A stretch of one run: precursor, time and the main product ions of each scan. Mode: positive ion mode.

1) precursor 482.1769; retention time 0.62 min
mz,intensity
320.1219,24
277.0342,48
275.1016,23
216.0629,41
191.0804,57
188.0688,73
174.0541,52
153.0181,48
146.0605,100
139.0399,33

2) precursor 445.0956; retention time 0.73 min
mz,intensity
303.0129,5
287.0533,9
245.0561,3
244.0512,12
243.0466,100
241.0116,4
226.0387,3
225.0373,15
197.0417,4
123.0451,4

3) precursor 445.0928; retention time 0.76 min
mz,intensity
303.0109,2
287.0567,7
244.0494,12
243.0465,100
225.0358,15
157.0478,2
139.0388,2
123.0453,6

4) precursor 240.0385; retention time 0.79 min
mz,intensity
177.0083,10
158.0522,8
157.0494,100
157.0108,11
139.0018,57
133.0495,55
129.0177,52
120.0073,25
115.0389,44
111.0054,38

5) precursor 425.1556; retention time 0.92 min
mz,intensity
206.0988,5
205.0965,25
189.0726,14
188.0703,100
170.0610,2
159.0910,4
147.0620,2
146.0590,23
144.0805,5
132.0795,2

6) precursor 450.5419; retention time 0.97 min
mz,intensity
407.0038,7
394.9911,32
376.9819,10
303.0115,39
288.0589,11
287.0547,100
277.0335,12
259.0247,7
163.0382,9
139.0382,7

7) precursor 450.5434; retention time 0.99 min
mz,intensity
407.0029,11
394.9930,34
379.0116,7
376.9809,12
303.0149,39
288.0588,12
287.0543,100
277.0356,17
139.0394,9
127.0404,13

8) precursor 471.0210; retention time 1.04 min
mz,intensity
471.0194,25
454.0135,20
453.0084,87
408.0070,24
407.0034,100
391.0058,31
379.0078,31
363.0144,28
345.1294,17
139.0378,26

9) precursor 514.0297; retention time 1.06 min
mz,intensity
508.9655,8
500.9960,18
453.0077,10
394.9889,25
366.9970,11
304.0127,10
303.0127,100
277.0334,27
275.0135,17
263.9864,7

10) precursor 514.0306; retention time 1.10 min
mz,intensity
501.0041,16
482.9851,8
427.0337,6
394.9900,16
304.0178,18
303.0133,100
285.0073,6
277.0342,22
260.0089,8
259.0229,10

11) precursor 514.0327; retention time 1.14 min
mz,intensity
508.9662,6
500.9962,17
482.9845,8
394.9928,14
376.9821,7
304.0143,10
303.0126,100
277.0323,30
276.0258,8
275.0169,9

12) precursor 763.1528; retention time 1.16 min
mz,intensity
425.0863,14
304.0176,11
303.0131,100
299.0544,15
288.0572,10
287.0539,89
277.0354,60
275.0523,10
153.0183,63
139.0385,13

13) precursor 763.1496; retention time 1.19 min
mz,intensity
425.0855,18
304.0168,13
303.0130,100
299.0536,16
288.0557,16
287.0546,76
277.0342,63
275.0577,12
153.0174,62
139.0385,14

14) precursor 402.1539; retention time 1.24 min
mz,intensity
402.1533,7
345.0939,17
234.1112,4
217.0152,4
181.0504,9
178.0589,9
177.0541,100
163.0379,7
139.0374,12
70.0669,7

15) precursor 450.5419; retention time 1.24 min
mz,intensity
395.9995,4
394.9921,22
376.9827,9
369.0156,4
358.9728,4
303.0119,31
288.0576,13
287.0541,100
277.0333,11
139.0367,4

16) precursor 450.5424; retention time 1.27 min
mz,intensity
395.9990,5
394.9930,30
376.9818,8
304.0135,4
303.0133,42
288.0585,13
287.0542,100
277.0338,14
275.0196,5
139.0373,6

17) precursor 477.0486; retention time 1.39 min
mz,intensity
454.0161,8
453.0073,17
428.0403,7
427.0321,26
304.0192,13
303.0130,100
285.0029,5
275.0162,15
261.0365,6
259.0233,10

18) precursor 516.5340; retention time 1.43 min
mz,intensity
508.9670,7
500.9993,14
482.9873,10
453.0109,12
394.9920,20
304.0150,19
303.0121,100
277.0337,25
275.0170,11
259.0200,8

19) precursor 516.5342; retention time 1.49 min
mz,intensity
508.9702,8
501.0000,15
482.9897,8
453.0154,9
394.9930,16
304.0159,21
303.0132,100
285.0023,8
277.0343,34
259.0239,8

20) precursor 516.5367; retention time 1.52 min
mz,intensity
500.9991,28
482.9902,11
453.0143,9
394.9917,14
304.0162,17
303.0121,100
278.0350,9
277.0342,44
275.0204,12
259.0249,12

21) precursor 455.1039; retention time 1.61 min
mz,intensity
394.9922,7
365.0544,10
351.0430,6
347.0389,9
245.0265,7
240.0564,12
239.0527,100
153.0189,12
139.0390,75
123.0430,12

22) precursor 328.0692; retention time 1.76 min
mz,intensity
245.0334,13
239.0213,10
227.0213,11
215.0218,10
209.0089,9
197.0116,8
181.0144,8
179.0017,13
139.0384,100
123.0430,12

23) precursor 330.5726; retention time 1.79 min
mz,intensity
231.0185,6
227.0250,6
215.0219,11
197.0127,10
179.0013,12
169.0493,7
149.0592,13
140.0410,6
139.0390,100
123.0462,7

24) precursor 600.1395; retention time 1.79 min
mz,intensity
485.0764,10
377.0488,9
365.0540,28
347.0449,30
313.0686,46
311.0517,10
310.0580,13
291.0862,34
139.0388,100
123.0456,16

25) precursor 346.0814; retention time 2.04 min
mz,intensity
257.0361,8
237.0305,8
219.0166,4
185.0408,7
165.0543,27
148.0484,13
147.0439,100
145.0496,6
119.0480,5

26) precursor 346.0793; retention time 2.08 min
mz,intensity
257.0356,7
239.0214,4
237.0269,4
219.0160,4
185.0428,6
165.0552,21
148.0467,14
147.0439,100
119.0507,9

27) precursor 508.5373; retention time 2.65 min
mz,intensity
422.9883,14
418.9928,28
406.9890,23
394.9904,12
351.0028,15
303.0155,31
278.0370,15
277.0341,100
259.0243,20
153.0182,94

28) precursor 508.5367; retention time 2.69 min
mz,intensity
422.9890,14
418.9933,19
406.9922,13
351.0009,15
303.0137,33
278.0344,18
277.0343,100
226.9846,14
154.0215,13
153.0174,97

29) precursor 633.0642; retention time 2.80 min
mz,intensity
346.0270,12
345.0240,100
327.0115,8
317.0318,6
303.0124,12
301.0328,21
299.0193,11
277.0359,18
255.0495,8
153.0185,34

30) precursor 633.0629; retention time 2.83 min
mz,intensity
346.0237,14
345.0233,100
327.0138,6
317.0302,6
303.0123,7
301.0305,23
299.0208,4
277.0310,13
255.0509,8
153.0186,26

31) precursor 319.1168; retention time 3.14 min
mz,intensity
241.0826,14
181.0654,12
178.0619,6
177.0542,52
152.0418,8
151.0397,100
150.0630,8
149.0587,92
141.0557,7
137.0596,9

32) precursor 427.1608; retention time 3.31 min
mz,intensity
391.1349,12
373.1272,14
355.1161,11
331.1172,28
317.1375,17
308.1223,11
307.1172,42
303.1222,12
278.1111,15
277.1069,100

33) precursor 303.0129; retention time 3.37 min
mz,intensity
303.0117,100
286.0051,11
285.0011,34
275.0154,46
259.0187,10
258.0140,13
257.0054,35
229.0113,16
201.0184,28
149.0248,14

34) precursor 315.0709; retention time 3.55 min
mz,intensity
239.0742,8
211.0746,7
193.0656,7
153.0191,100
151.0753,6
149.0595,20
147.0440,7
143.0359,8
137.0592,26
120.0815,6

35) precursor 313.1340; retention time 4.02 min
mz,intensity
176.0474,5
171.0257,5
158.0424,7
154.0207,4
153.0182,100
149.0604,15
143.0328,4
140.0353,4
137.1332,13
137.0634,4

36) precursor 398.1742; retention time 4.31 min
mz,intensity
343.1155,13
339.1335,12
325.1028,13
313.1011,18
301.1059,23
278.1120,15
277.1067,100
248.0997,18
247.0957,69
219.1740,50

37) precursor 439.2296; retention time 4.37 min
mz,intensity
439.2300,100
397.1691,3
369.1887,6
271.0607,6
203.0489,7
153.0191,11
120.0810,3

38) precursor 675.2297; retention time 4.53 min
mz,intensity
361.1317,8
291.0850,9
224.0990,14
223.0956,100
193.0862,21
182.0531,10
181.0493,92
169.0494,10
151.0390,5
139.0384,9

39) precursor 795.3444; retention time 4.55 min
mz,intensity
764.3223,50
763.3191,100
640.2502,22
601.2654,32
478.1972,20
460.1865,41
371.1599,26
340.1376,21
339.1334,100
337.1180,34

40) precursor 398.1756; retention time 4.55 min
mz,intensity
371.1622,10
340.1376,10
339.1337,36
337.1191,11
279.1124,10
235.1680,19
235.0966,9
223.0947,13
181.0490,100
122.0612,7

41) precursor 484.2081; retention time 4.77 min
mz,intensity
361.1440,21
330.1154,34
329.1108,100
311.1014,8
301.1196,26
287.1015,12
285.1205,7
235.1715,9
220.0981,11
166.0862,10

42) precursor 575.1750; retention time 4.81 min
mz,intensity
298.0637,12
297.0609,13
258.0832,45
257.0814,28
181.0495,19
177.0540,100
171.0290,18
154.0208,20
153.0171,97
145.0276,27

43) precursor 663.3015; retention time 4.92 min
mz,intensity
631.2783,22
622.0292,73
599.2492,26
540.2330,56
509.2096,36
508.2079,100
370.1494,27
369.1428,83
368.1370,78
367.1275,30

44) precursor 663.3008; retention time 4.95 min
mz,intensity
622.0308,100
600.2570,12
599.2515,33
508.2146,12
459.1775,20
458.1701,22
369.1442,9
367.1264,9
313.1149,11
153.0195,19

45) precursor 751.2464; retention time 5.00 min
mz,intensity
588.2454,5
395.1574,3
394.1502,18
339.1104,2
237.1127,5
181.0477,6
178.0580,13
177.0543,100
146.0332,2
145.0280,9

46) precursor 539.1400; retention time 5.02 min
mz,intensity
315.0666,3
298.0595,3
297.0605,17
225.0745,9
207.0676,9
171.0285,10
154.0206,12
153.0177,100
127.0382,5
97.0291,3

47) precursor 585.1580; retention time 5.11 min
mz,intensity
558.0165,8
394.1126,4
297.0583,9
272.0974,18
271.0951,100
191.0713,5
185.0453,9
171.0262,4
167.0346,42
153.0182,58

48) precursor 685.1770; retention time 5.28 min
mz,intensity
622.0298,3
524.1318,5
523.1214,14
343.1047,4
342.1066,26
341.1025,100
288.0572,4
287.0538,24
181.0477,4
153.0210,3

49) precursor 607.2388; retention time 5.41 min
mz,intensity
559.2901,3
357.1356,4
291.1240,4
224.0994,17
223.0965,69
209.0797,4
182.0518,6
181.0500,100

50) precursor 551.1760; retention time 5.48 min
mz,intensity
315.0733,5
297.0599,8
238.1138,4
237.1121,24
182.0527,11
181.0486,100
171.0278,7
154.0204,3
153.0178,62
127.0392,3

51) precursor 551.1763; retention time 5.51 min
mz,intensity
297.0603,9
238.1151,5
237.1122,36
182.0523,10
181.0488,100
171.0295,9
154.0202,5
153.0532,5
153.0178,64
127.0369,6

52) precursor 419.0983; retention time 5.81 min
mz,intensity
419.0983,19
404.0726,27
390.0544,16
389.0511,100
375.0751,17
361.0575,13
346.0336,11
343.0423,9
223.0966,24
205.0865,15

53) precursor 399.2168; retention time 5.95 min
mz,intensity
399.2173,9
237.0754,16
233.0427,9
224.0992,14
223.0956,100
206.0892,12
205.0853,76
196.0323,8
195.0278,63
153.0555,16

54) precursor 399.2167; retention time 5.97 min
mz,intensity
237.0739,20
233.0432,14
224.0950,6
223.0956,36
217.1952,7
206.0868,5
205.0850,29
196.0335,12
195.0285,100
153.0568,8

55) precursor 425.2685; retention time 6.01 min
mz,intensity
224.0977,16
223.0947,100
206.0883,11
205.0861,62
173.1322,3
167.0353,3
163.1452,3
147.1143,9
121.1021,4
107.0842,2

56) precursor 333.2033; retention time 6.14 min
mz,intensity
333.2021,44
327.0527,29
303.0569,11
272.0993,15
271.0959,100
257.0332,13
168.0354,12
167.0334,89
149.0588,12
131.0487,26

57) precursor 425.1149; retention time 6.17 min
mz,intensity
364.0769,13
363.0764,83
346.0655,14
345.0636,54
327.0527,21
309.0410,7
272.0986,16
271.0954,100
167.0333,47
131.0469,21

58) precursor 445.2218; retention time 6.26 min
mz,intensity
287.0519,16
251.0923,9
223.0977,33
205.0860,31
196.0312,12
195.0280,100
193.0129,6
177.1287,6
167.0323,10
147.1154,6

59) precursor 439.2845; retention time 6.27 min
mz,intensity
437.1824,4
238.1164,12
237.1112,100
223.0973,14
220.1026,13
219.1003,52
215.1813,5
205.0862,10
195.0281,19
147.1167,6

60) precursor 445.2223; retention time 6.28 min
mz,intensity
287.0531,7
251.0885,15
224.1012,3
223.0941,22
206.0878,3
205.0859,8
196.0325,11
195.0281,100
147.1156,5
119.0861,3

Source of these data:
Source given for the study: food metagenome
MS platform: maXis
Method: dilution 1x
Treatment: raw
Material: Red Guava
Extract: ethanol
Dataset: GFOP - Food - Plate16 fruit/veg
Tags: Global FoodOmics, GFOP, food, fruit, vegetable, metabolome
